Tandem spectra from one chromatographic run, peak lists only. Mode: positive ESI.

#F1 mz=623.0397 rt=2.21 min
mz	I(rel)
331.9543	0.074
393.9712	0.176
413.9765	0.097
455.9885	0.161
475.9966	0.162
477.9908	0.283
540.0063	0.897
541.0100	0.078
558.0173	0.268
623.0316	1.000

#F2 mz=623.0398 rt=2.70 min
mz	I(rel)
393.9715	0.162
413.9728	0.095
415.9730	0.116
455.9855	0.118
475.9954	0.149
477.9902	0.338
540.0054	0.786
541.0081	0.096
558.0157	0.263
623.0308	1.000

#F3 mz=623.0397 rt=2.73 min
mz	I(rel)
393.9710	0.139
413.9771	0.095
415.9720	0.119
455.9872	0.127
475.9950	0.144
477.9893	0.375
540.0062	0.851
541.0104	0.087
558.0162	0.228
623.0320	1.000

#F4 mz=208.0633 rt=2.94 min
mz	I(rel)
89.0388	0.300
91.0534	0.088
92.0499	0.224
106.0645	0.130
116.0499	0.993
117.0544	0.143
134.0601	0.366
144.0442	1.000
145.0479	0.104
162.0555	0.711

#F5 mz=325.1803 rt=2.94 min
mz	I(rel)
82.0656	0.087
83.0502	0.082
101.0610	0.152
107.0593	0.237
108.0435	0.054
161.1089	0.060
189.1040	0.207
207.1122	1.000
225.1268	0.062
325.1824	0.161

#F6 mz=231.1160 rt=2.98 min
mz	I(rel)
118.0652	0.128
130.0656	0.333
142.0648	0.119
143.0731	1.000
144.0785	0.165
154.0648	0.147
156.0803	0.235
158.0966	0.734
167.0732	0.157
168.0815	0.334

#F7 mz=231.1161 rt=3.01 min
mz	I(rel)
117.0571	0.094
118.0654	0.099
130.0648	0.309
143.0729	1.000
144.0789	0.138
154.0642	0.159
156.0808	0.182
158.0966	0.521
167.0744	0.149
168.0814	0.211

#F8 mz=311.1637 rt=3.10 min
mz	I(rel)
83.0501	0.170
84.0812	0.156
101.0594	0.202
111.0559	0.435
112.0393	0.588
149.0718	0.212
175.0880	0.125
193.0981	0.788
211.1079	1.000
293.1452	0.179

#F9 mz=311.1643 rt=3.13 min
mz	I(rel)
82.0648	0.162
83.0499	0.205
109.0757	0.168
111.0554	0.669
112.0393	1.000
149.0716	0.195
175.0884	0.202
193.0987	0.549
209.1288	0.315
211.1081	0.420

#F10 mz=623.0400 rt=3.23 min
mz	I(rel)
393.9717	0.160
413.9783	0.138
415.9727	0.137
455.9883	0.181
475.9926	0.169
477.9878	0.311
540.0068	0.923
541.0068	0.097
558.0154	0.279
623.0319	1.000

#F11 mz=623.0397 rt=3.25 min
mz	I(rel)
393.9705	0.174
413.9773	0.137
415.9737	0.127
455.9870	0.161
475.9936	0.200
477.9887	0.341
540.0064	0.946
541.0121	0.105
558.0189	0.347
623.0315	1.000

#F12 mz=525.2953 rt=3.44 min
mz	I(rel)
215.1372	1.000
323.0744	0.608
328.2031	0.686
355.0308	0.657
438.1894	0.608
448.1696	0.578
465.1172	0.618

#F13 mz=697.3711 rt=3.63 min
mz	I(rel)
116.0773	0.031
415.1609	0.033
553.4499	0.040
622.0272	0.040
697.3612	1.000

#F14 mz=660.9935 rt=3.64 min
mz	I(rel)
351.1732	0.041
394.0951	0.046
622.0244	0.070
657.3659	1.000
658.3712	0.405
659.3658	0.116

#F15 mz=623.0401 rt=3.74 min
mz	I(rel)
393.9722	0.176
413.9757	0.111
415.9716	0.112
455.9866	0.155
475.9929	0.194
477.9895	0.420
540.0057	0.982
541.0103	0.088
558.0168	0.289
623.0328	1.000

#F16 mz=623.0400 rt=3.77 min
mz	I(rel)
393.9708	0.141
413.9774	0.093
415.9713	0.100
455.9873	0.143
475.9944	0.142
477.9899	0.391
540.0063	0.929
541.0089	0.115
558.0166	0.270
623.0313	1.000

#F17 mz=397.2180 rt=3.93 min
mz	I(rel)
83.0862	0.096
126.0909	0.073
150.0935	0.140
198.0925	0.081
211.0871	0.084
212.1087	0.116
227.0621	0.054
237.0887	0.056
272.1284	1.000
273.1311	0.280

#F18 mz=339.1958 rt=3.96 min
mz	I(rel)
83.0872	0.077
108.0809	0.068
122.0596	0.124
124.0735	0.067
126.0910	0.072
136.0760	0.887
164.0709	1.000
165.0753	0.117
178.0864	0.068
182.0799	0.153

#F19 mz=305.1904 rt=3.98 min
mz	I(rel)
95.0862	0.132
108.0811	0.414
120.0819	0.379
121.0891	0.237
124.0766	0.311
138.0923	0.239
162.0914	0.153
166.0877	0.115
180.1021	1.000
181.1077	0.161

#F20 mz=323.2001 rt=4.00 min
mz	I(rel)
95.0868	0.159
108.0809	1.000
120.0809	0.250
124.0765	0.139
138.0928	0.210
162.0920	0.154
166.0860	0.089
168.1021	0.283
180.1016	0.706
245.1641	0.172

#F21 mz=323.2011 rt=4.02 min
mz	I(rel)
95.0859	0.122
108.0803	1.000
109.0827	0.071
120.0805	0.102
121.0882	0.063
124.0764	0.159
138.0916	0.196
168.1000	0.076
180.1017	0.721
245.1628	0.099

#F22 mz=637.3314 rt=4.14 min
mz	I(rel)
343.1665	0.334
344.1727	1.000
345.1759	0.224
346.1812	0.031
468.2492	0.031
469.2584	0.184
470.2598	0.095
510.2225	0.042
512.2374	0.153
513.2437	0.046

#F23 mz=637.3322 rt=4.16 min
mz	I(rel)
343.1657	0.345
344.1738	1.000
345.1756	0.214
346.1730	0.028
396.2281	0.023
469.2566	0.160
470.2626	0.083
471.2663	0.033
512.2385	0.144
513.2390	0.047

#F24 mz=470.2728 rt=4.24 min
mz	I(rel)
110.0703	0.100
156.0768	0.091
166.0859	0.133
180.1027	0.077
285.1573	0.160
344.1740	0.218
345.1804	1.000
346.1827	0.191
347.1850	0.080
429.0823	0.090

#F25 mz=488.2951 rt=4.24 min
mz	I(rel)
110.0715	0.122
160.0892	0.062
178.0966	0.297
180.1010	0.102
184.1070	0.042
196.1078	1.000
197.1116	0.154
237.1611	0.041
361.1925	0.045
474.3546	0.081

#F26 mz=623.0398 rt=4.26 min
mz	I(rel)
393.9709	0.176
413.9773	0.155
415.9723	0.107
455.9903	0.134
475.9936	0.174
477.9911	0.327
540.0056	0.886
541.0051	0.108
558.0168	0.295
623.0317	1.000

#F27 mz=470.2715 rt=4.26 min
mz	I(rel)
126.0923	0.043
166.0875	0.090
180.0992	0.047
194.0826	0.035
285.1613	0.092
286.1671	0.038
344.1740	0.043
345.1816	1.000
346.1822	0.288
347.1848	0.034

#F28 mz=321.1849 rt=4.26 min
mz	I(rel)
83.0862	0.300
108.0813	1.000
126.0918	0.278
136.0757	0.817
148.0757	0.077
150.0915	0.699
151.0947	0.143
168.1027	0.323
178.0868	0.180
233.1684	0.112

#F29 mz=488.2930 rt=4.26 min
mz	I(rel)
110.0734	0.101
178.0973	0.113
180.1036	0.091
187.1094	0.054
196.1083	1.000
197.1148	0.116
211.1125	0.071
241.1964	0.054
345.1487	0.061
474.3628	0.409

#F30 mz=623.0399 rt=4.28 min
mz	I(rel)
393.9705	0.165
413.9800	0.095
415.9731	0.108
455.9878	0.143
475.9944	0.167
477.9892	0.342
540.0064	0.921
541.0083	0.103
558.0159	0.335
623.0314	1.000

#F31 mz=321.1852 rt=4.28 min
mz	I(rel)
83.0850	0.141
108.0812	0.718
109.0878	0.083
126.0929	0.121
136.0762	1.000
150.0917	0.632
168.1012	0.135
169.1055	0.083
178.0855	0.191
196.1026	0.070

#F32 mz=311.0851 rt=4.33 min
mz	I(rel)
92.0502	0.500
108.0453	0.571
141.0534	0.106
154.0629	0.160
155.0677	0.103
156.0118	0.256
156.0774	1.000
157.0786	0.078
173.0601	0.132
311.0808	0.066

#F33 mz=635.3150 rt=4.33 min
mz	I(rel)
133.0657	0.034
229.1295	0.030
343.1253	0.061
344.1317	0.030
508.2146	0.028
509.2213	0.031
510.2221	1.000
511.2306	0.322
512.2313	0.047
635.3074	0.372

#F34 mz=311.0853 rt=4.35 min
mz	I(rel)
92.0499	0.655
108.0447	0.728
141.0524	0.172
154.0617	0.175
156.0116	0.232
156.0769	1.000
157.0805	0.060
173.0572	0.146
230.0791	0.069
245.1022	0.071

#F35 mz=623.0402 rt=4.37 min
mz	I(rel)
344.1746	0.111
393.9734	0.134
455.9873	0.153
468.2486	0.238
475.9945	0.205
477.9881	0.349
540.0061	0.897
558.0146	0.273
593.3317	0.154
623.0312	1.000

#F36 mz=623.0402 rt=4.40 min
mz	I(rel)
393.9705	0.101
455.9865	0.117
468.2495	0.305
469.2548	0.089
475.9931	0.124
477.9895	0.246
540.0068	0.781
558.0167	0.225
593.3329	0.260
623.0321	1.000

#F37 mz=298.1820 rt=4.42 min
mz	I(rel)
83.0869	1.000
126.0912	0.706
152.0720	0.314
166.0852	0.414
178.0862	0.272
180.1031	0.186
225.1410	0.190
271.1442	0.231
272.1533	0.180
285.1608	0.660

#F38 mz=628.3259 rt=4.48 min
mz	I(rel)
343.1653	0.179
344.1732	0.318
397.2045	0.103
468.2492	1.000
469.2560	0.387
470.2541	0.110
488.3364	0.291
489.3367	0.140
593.3328	0.647
594.3348	0.336

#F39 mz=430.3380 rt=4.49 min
mz	I(rel)
100.0760	0.109
128.0713	0.335
129.0763	0.039
156.1033	0.038
161.1329	0.108
162.1361	0.058
187.1477	0.038
255.2092	0.069
273.2231	0.044
430.3319	1.000

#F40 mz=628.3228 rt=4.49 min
mz	I(rel)
301.1584	0.108
343.1625	0.158
344.1723	0.285
468.2487	1.000
469.2538	0.383
488.3384	0.162
530.3456	0.108
593.3317	0.611
594.3351	0.285
595.3459	0.104

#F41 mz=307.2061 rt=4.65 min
mz	I(rel)
83.0860	0.081
108.0818	0.052
109.0891	0.049
122.0969	1.000
123.1006	0.119
126.0910	0.061
136.1126	0.046
164.1065	0.119
182.1179	0.487
247.1805	0.057

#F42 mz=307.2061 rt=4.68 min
mz	I(rel)
83.0857	0.080
105.0706	0.043
108.0818	0.063
109.0883	0.068
122.0967	1.000
123.1012	0.113
126.0926	0.054
136.1124	0.057
164.1073	0.100
182.1174	0.402

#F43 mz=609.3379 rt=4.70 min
mz	I(rel)
124.0759	0.059
126.0904	0.043
180.1014	1.000
181.1038	0.114
182.0834	0.066
303.1712	0.385
304.1719	0.108
482.2267	0.090
484.2464	0.059
484.2923	0.061

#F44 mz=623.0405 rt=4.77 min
mz	I(rel)
331.9552	0.107
393.9704	0.222
413.9793	0.107
415.9730	0.112
455.9875	0.160
475.9959	0.170
477.9901	0.436
540.0065	1.000
541.0090	0.150
558.0161	0.336

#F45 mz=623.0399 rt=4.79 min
mz	I(rel)
393.9715	0.166
413.9781	0.129
415.9722	0.099
455.9875	0.142
475.9922	0.161
477.9892	0.328
540.0055	0.881
541.0085	0.106
558.0156	0.261
623.0324	1.000

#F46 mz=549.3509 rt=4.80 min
mz	I(rel)
299.1765	0.479
300.1826	1.000
301.1886	0.293
302.1908	0.052
424.2585	0.198
425.2639	0.198
426.2758	0.093
427.2754	0.031
547.3271	0.024
549.3442	0.267

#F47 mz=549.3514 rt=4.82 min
mz	I(rel)
299.1757	0.460
300.1832	1.000
301.1869	0.226
302.1918	0.021
424.2592	0.111
425.2661	0.193
426.2731	0.056
549.3433	0.177

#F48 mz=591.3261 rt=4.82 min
mz	I(rel)
299.1398	0.315
300.1410	0.055
406.2137	0.028
464.2185	0.041
465.2227	0.034
466.2336	1.000
467.2371	0.294
468.2410	0.053
591.3174	0.231

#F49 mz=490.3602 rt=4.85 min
mz	I(rel)
161.1336	0.156
255.2094	0.135
273.2207	0.538
274.2287	0.187
383.2939	0.437
412.3223	0.350
413.3243	0.195
430.3322	1.000
431.3346	0.333
472.3394	0.160

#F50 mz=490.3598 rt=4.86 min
mz	I(rel)
161.1334	0.207
255.2121	0.257
273.2224	0.619
383.2939	0.316
412.3220	0.410
413.3252	0.140
430.3324	1.000
431.3382	0.308
472.3405	0.201
490.3528	0.300

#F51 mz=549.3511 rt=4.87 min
mz	I(rel)
197.0800	0.031
227.1579	0.032
299.1768	0.457
300.1830	0.981
301.1907	0.635
302.1950	0.090
424.2605	0.095
425.2686	0.285
426.2749	1.000
427.2785	0.252

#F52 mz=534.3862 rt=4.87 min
mz	I(rel)
281.2236	0.097
299.2353	0.240
318.2521	0.127
427.3241	0.247
456.3475	0.207
457.3468	0.141
474.3600	1.000
475.3614	0.427
476.3681	0.083
534.3791	0.303

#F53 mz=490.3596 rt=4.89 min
mz	I(rel)
161.1330	0.230
255.2103	0.272
273.2214	0.616
274.2246	0.117
383.2951	0.296
412.3217	0.326
430.3315	1.000
431.3347	0.371
472.3414	0.181
490.3526	0.381

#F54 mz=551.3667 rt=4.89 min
mz	I(rel)
299.1753	0.139
300.1831	0.422
301.1911	0.492
302.1959	0.097
424.2644	0.100
425.2728	0.073
426.2761	1.000
427.2783	0.265
428.2784	0.054
551.3594	0.353

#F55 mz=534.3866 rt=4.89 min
mz	I(rel)
299.2375	0.256
317.2470	0.125
427.3179	0.257
428.3188	0.137
456.3464	0.250
457.3542	0.172
474.3557	1.000
475.3610	0.261
516.3710	0.112
534.3787	0.423

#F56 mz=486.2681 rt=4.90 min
mz	I(rel)
121.0650	0.073
161.0954	0.079
161.1328	0.171
255.2121	0.147
273.2217	0.534
383.2949	0.329
412.3212	0.328
430.3312	1.000
431.3336	0.099
472.3403	0.139

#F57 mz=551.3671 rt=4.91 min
mz	I(rel)
89.0602	0.065
126.0945	0.075
299.1765	0.101
300.1846	0.219
301.1913	0.472
302.1935	0.075
425.2709	0.091
426.2749	1.000
427.2766	0.245
549.3444	0.093

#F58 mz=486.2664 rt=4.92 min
mz	I(rel)
121.0652	0.088
161.0971	0.101
161.1325	0.200
255.2112	0.252
273.2222	0.588
383.2950	0.355
412.3218	0.442
430.3306	1.000
431.3360	0.100
472.3434	0.176

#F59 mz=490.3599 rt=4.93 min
mz	I(rel)
161.1331	0.228
255.2109	0.246
273.2212	0.632
274.2254	0.137
383.2942	0.295
412.3199	0.358
430.3319	1.000
431.3359	0.335
472.3430	0.143
490.3529	0.288

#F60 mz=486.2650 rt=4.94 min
mz	I(rel)
121.0654	0.120
161.1327	0.129
165.0904	0.079
255.2111	0.257
273.2217	0.495
383.2935	0.295
412.3209	0.381
430.3322	1.000
431.3364	0.076
472.3422	0.182

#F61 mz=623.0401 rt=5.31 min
mz	I(rel)
331.9517	0.088
393.9716	0.158
413.9786	0.091
455.9880	0.147
475.9933	0.160
477.9902	0.310
540.0067	0.934
541.0116	0.095
558.0187	0.258
623.0311	1.000

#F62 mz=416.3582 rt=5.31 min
mz	I(rel)
124.1109	0.376
131.0849	0.208
135.1164	0.166
147.1134	0.231
161.1328	1.000
162.1348	0.161
255.2121	0.703
273.2214	0.828
398.3419	0.745
399.3497	0.272

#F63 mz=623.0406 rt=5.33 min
mz	I(rel)
331.9513	0.096
393.9702	0.170
413.9773	0.149
415.9729	0.098
455.9858	0.198
475.9957	0.239
477.9893	0.372
540.0065	1.000
541.0076	0.126
558.0173	0.305

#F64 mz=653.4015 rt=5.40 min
mz	I(rel)
121.0622	0.035
218.1141	0.059
219.1201	0.037
236.1288	1.000
237.1333	0.164
301.1485	0.067
329.1197	0.049
337.1414	0.052
361.2114	0.312
532.2356	0.044

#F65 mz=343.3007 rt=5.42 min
mz	I(rel)
71.0856	0.047
81.0693	0.035
85.1003	0.027
95.0856	0.087
109.1000	0.064
183.1750	0.111
240.2327	1.000
241.2356	0.121

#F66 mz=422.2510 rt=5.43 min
mz	I(rel)
108.0809	0.043
126.0921	0.059
130.0650	1.000
131.0707	0.156
151.0981	0.054
168.1032	0.447
180.1026	0.261
193.0827	0.053
293.1804	0.055
295.1492	0.048

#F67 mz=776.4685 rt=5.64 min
mz	I(rel)
157.0862	0.039
180.1020	0.578
181.1091	0.057
223.1336	0.041
303.1761	0.057
305.1899	0.196
359.1959	0.154
360.1929	0.052
484.2803	1.000
485.2876	0.328

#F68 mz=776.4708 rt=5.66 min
mz	I(rel)
157.0833	0.053
180.1015	0.540
181.1012	0.060
303.1729	0.042
305.1894	0.111
306.1915	0.073
359.1987	0.127
484.2792	1.000
485.2862	0.273
486.2883	0.150

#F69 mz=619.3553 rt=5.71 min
mz	I(rel)
202.0839	0.455
315.1684	1.000
316.1717	0.190
327.1672	0.328
393.9707	0.120
415.9732	0.090
475.9943	0.091
477.9922	0.209
540.0054	0.705
558.0155	0.260

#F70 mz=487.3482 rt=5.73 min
mz	I(rel)
107.0865	0.096
121.1054	0.102
133.1013	0.106
135.1166	0.124
189.1686	0.147
227.1829	0.128
235.1675	0.159
299.2026	0.094
471.3086	0.095
487.3469	1.000

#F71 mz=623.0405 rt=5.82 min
mz	I(rel)
393.9736	0.220
413.9797	0.124
415.9736	0.103
455.9854	0.143
475.9922	0.191
477.9903	0.400
540.0083	0.811
541.0117	0.101
558.0164	0.310
623.0331	1.000

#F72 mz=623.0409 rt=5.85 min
mz	I(rel)
351.9630	0.082
393.9689	0.195
413.9771	0.131
415.9725	0.131
455.9867	0.190
475.9939	0.231
477.9909	0.462
540.0043	1.000
541.0066	0.147
558.0150	0.346

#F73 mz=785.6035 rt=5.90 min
mz	I(rel)
135.1160	0.055
161.1341	0.038
235.1724	0.030
339.2659	0.123
340.2751	0.081
357.2793	1.000
358.2813	0.249
359.2837	0.034
375.2899	0.112
376.2904	0.041

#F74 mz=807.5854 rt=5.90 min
mz	I(rel)
158.9701	0.047
237.1103	0.053
369.2812	0.031
413.2679	0.384
414.2676	0.082
415.2835	1.000
416.2848	0.302

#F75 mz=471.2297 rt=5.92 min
mz	I(rel)
151.1110	0.061
395.2448	0.052
413.2660	0.640
414.2659	0.109
429.2291	0.215
435.2503	1.000
436.2517	0.371
437.2607	0.133
447.2450	0.145
448.2516	0.056

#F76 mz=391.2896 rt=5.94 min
mz	I(rel)
107.0861	0.272
145.1014	1.000
147.1170	0.267
149.1328	0.326
199.1483	0.410
201.1638	0.263
213.1645	0.277
215.1797	0.258
309.2581	0.783
355.2633	0.302

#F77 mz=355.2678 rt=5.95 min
mz	I(rel)
93.0695	0.133
107.0865	0.146
119.0860	0.135
131.0844	0.140
145.1015	1.000
149.1328	0.147
159.1194	0.141
199.1490	0.290
213.1651	0.152
309.2582	0.561

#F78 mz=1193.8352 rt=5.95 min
mz	I(rel)
413.2667	1.000
414.2710	0.270
415.2773	0.036
803.5450	0.799
804.5468	0.392
805.5502	0.140
806.5507	0.025

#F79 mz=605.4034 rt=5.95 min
mz	I(rel)
355.2626	0.358
373.2740	0.412
391.2850	0.144
392.2482	0.197
401.2514	0.397
401.7541	0.239
410.2572	0.963
410.7585	0.896
411.2589	0.230
605.3946	1.000

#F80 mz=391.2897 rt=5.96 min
mz	I(rel)
145.1014	1.000
147.1169	0.342
149.1323	0.363
159.1175	0.271
199.1482	0.371
201.1637	0.267
213.1641	0.295
215.1794	0.288
309.2576	0.884
355.2638	0.372

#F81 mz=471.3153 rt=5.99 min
mz	I(rel)
80.9493	0.078
121.0996	0.057
411.2242	0.060
413.2607	0.204
414.2677	0.166
435.2493	1.000
436.2541	0.371
437.2552	0.063
465.2497	0.056
471.3094	0.883

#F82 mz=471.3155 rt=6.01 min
mz	I(rel)
80.9493	0.135
109.1040	0.058
173.1310	0.052
413.2629	0.324
414.2690	0.134
429.2330	0.111
435.2487	1.000
436.2567	0.165
437.2559	0.062
447.2418	0.121

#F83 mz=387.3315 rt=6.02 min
mz	I(rel)
107.0857	0.396
119.0858	0.298
145.1010	1.000
147.1167	0.467
159.1190	0.394
199.1464	0.455
201.1643	0.306
213.1648	0.275
215.1781	0.310
309.2589	0.763

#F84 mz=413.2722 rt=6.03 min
mz	I(rel)
411.2508	1.000

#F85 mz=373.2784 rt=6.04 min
mz	I(rel)
119.0872	0.298
133.1017	0.318
145.1002	0.756
147.1172	1.000
157.1024	0.251
159.1163	0.316
199.1468	0.389
213.1634	0.281
268.2641	0.727
325.2503	0.322

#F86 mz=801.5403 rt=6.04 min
mz	I(rel)
411.2505	1.000
412.2545	0.247
413.2652	0.224
414.2696	0.065

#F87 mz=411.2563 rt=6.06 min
mz	I(rel)
119.0878	0.027
139.0740	0.012
145.1020	0.023
147.1165	0.011
211.1502	0.010
221.1138	0.012
227.1819	0.012
235.1523	0.011
409.2036	0.019
411.2507	1.000

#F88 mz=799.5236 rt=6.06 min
mz	I(rel)
411.2513	1.000
412.2534	0.246
413.2636	0.128
414.2623	0.024
437.1903	0.034

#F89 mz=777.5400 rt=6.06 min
mz	I(rel)
309.2574	0.053
325.2562	0.160
353.2460	0.107
354.2543	0.058
355.2658	0.055
371.2587	1.000
372.2615	0.259
373.2719	0.135
389.2748	0.108
390.2719	0.061

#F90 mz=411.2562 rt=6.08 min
mz	I(rel)
95.0853	0.033
107.0844	0.064
119.0863	0.246
135.1140	0.033
159.1194	0.041
255.0620	0.030
409.2285	0.047
411.2512	1.000

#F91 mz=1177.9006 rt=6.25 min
mz	I(rel)
357.2793	0.868
358.2823	0.192
375.2899	0.411
376.2932	0.114
393.3003	0.059
767.5806	0.096
768.5854	0.055
785.5920	1.000
786.5956	0.513
787.5995	0.157

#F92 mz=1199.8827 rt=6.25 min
mz	I(rel)
415.2823	1.000
416.2857	0.236
417.2870	0.053
433.2924	0.065
807.5735	0.875
808.5779	0.451
809.5809	0.127
810.5812	0.026

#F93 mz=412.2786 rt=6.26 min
mz	I(rel)
95.0862	0.069
195.1402	0.082
215.1792	0.061
221.1588	0.071
247.1697	0.057
321.2590	0.060
339.2705	0.082
357.2792	1.000
358.2802	0.249
395.2238	0.061

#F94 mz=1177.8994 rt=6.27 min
mz	I(rel)
357.2785	1.000
358.2838	0.258
375.2908	0.451
376.2937	0.116
393.2994	0.090
767.5825	0.105
768.5913	0.054
785.5909	0.729
786.5972	0.369
787.5950	0.143

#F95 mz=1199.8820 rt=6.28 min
mz	I(rel)
415.2818	0.968
416.2885	0.188
417.2837	0.042
433.2919	0.048
434.2930	0.022
807.5739	1.000
808.5776	0.550
809.5804	0.135

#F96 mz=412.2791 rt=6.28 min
mz	I(rel)
119.0859	0.052
163.1487	0.049
201.1620	0.072
215.1776	0.048
289.2205	0.058
321.2542	0.067
339.2698	0.061
357.2785	1.000
358.2809	0.262
397.3103	0.118

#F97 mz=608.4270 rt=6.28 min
mz	I(rel)
123.0422	0.091
131.0725	0.064
261.1855	0.066
357.2775	1.000
358.2807	0.231
394.7697	0.071
412.7668	0.077
415.1938	0.074
431.2538	0.071
450.2741	0.062

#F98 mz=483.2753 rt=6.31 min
mz	I(rel)
123.0433	0.067
209.0772	0.055
237.1107	0.066
253.1068	0.046
417.2385	0.055
435.2492	0.630
436.2519	0.232
437.2637	1.000
438.2657	0.239
445.2065	0.082

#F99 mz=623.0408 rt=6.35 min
mz	I(rel)
331.9525	0.077
393.9709	0.151
413.9774	0.116
415.9748	0.089
455.9889	0.122
475.9929	0.163
477.9895	0.308
540.0072	0.805
558.0164	0.282
623.0323	1.000

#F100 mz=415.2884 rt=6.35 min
mz	I(rel)
131.0874	0.122
133.1002	0.098
135.1160	0.129
145.1014	0.165
147.1159	0.102
173.1337	0.107
213.1640	0.130
355.2644	0.122
413.2659	1.000
415.2851	0.696

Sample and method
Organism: Homo sapiens
Mass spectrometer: maXis
Sample: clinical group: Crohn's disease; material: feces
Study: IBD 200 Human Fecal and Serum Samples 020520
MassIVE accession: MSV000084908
